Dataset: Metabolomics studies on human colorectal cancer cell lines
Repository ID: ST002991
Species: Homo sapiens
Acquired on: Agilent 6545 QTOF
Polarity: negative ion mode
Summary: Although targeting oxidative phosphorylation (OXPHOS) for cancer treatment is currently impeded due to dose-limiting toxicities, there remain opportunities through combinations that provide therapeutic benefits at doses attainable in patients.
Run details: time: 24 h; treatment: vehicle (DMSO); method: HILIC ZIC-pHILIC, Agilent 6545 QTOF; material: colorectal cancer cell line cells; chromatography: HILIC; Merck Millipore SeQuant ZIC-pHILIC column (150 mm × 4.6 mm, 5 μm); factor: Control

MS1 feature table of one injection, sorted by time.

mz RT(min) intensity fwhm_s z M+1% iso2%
247.459 2.54 4.1e3 12 - - -
347.104 2.54 3.6e3 35 - - -
581.958 2.55 2.6e3 66 - - -
245.917 2.55 2.4e3 62 - - -
544.993 2.56 2.3e3 9 - - -
471.966 2.57 4.7e3 41 - - -
391.116 2.57 2.4e3 7 - - -
239.157 2.57 2.2e3 43 - - -
352.098 2.59 4.7e3 7 - - -
562.900 2.59 2.9e3 11 - - -
132.923 2.59 2.8e3 56 - - -
164.003 2.59 2.7e3 35 - - -
469.944 2.59 2.6e3 66 - - -
416.111 2.61 4.5e3 15 - - -
94.005 2.62 2.4e3 5 - - -
122.981 2.63 2.0e3 33 - - -
938.004 2.64 3.2e3 81 - - -
268.009 2.66 1.9e3 13 - - -
208.991 2.68 4.3e3 53 - - -
295.003 2.68 2.0e3 26 - - -
217.997 2.70 7.5e3 45 - - -
247.459 2.70 4.1e3 5 - - -
436.111 2.70 3.9e3 14 - - -
444.996 2.70 2.8e3 5 - - -
131.028 2.74 6.4e3 45 - - -
498.979 2.74 3.2e3 9 - - -
175.020 2.74 3.1e3 51 - - -
293.197 2.75 2.0e3 8 - - -
163.988 2.76 4.6e3 52 - - -
122.968 2.76 3.2e3 49 - - -
352.098 2.77 5.4e3 4 - - -
87.007 2.80 8.5e3 51 - - -
207.995 2.81 3.2e3 55 - - -
498.953 2.83 6.0e3 51 - - -
560.900 2.83 5.2e3 3 - - -
105.017 2.85 2.9e3 51 - - -
219.011 2.86 5.1e3 46 - - -
166.054 2.86 3.8e3 55 - - -
129.021 2.86 3.1e3 47 - - -
451.078 2.86 2.0e3 14 - - -
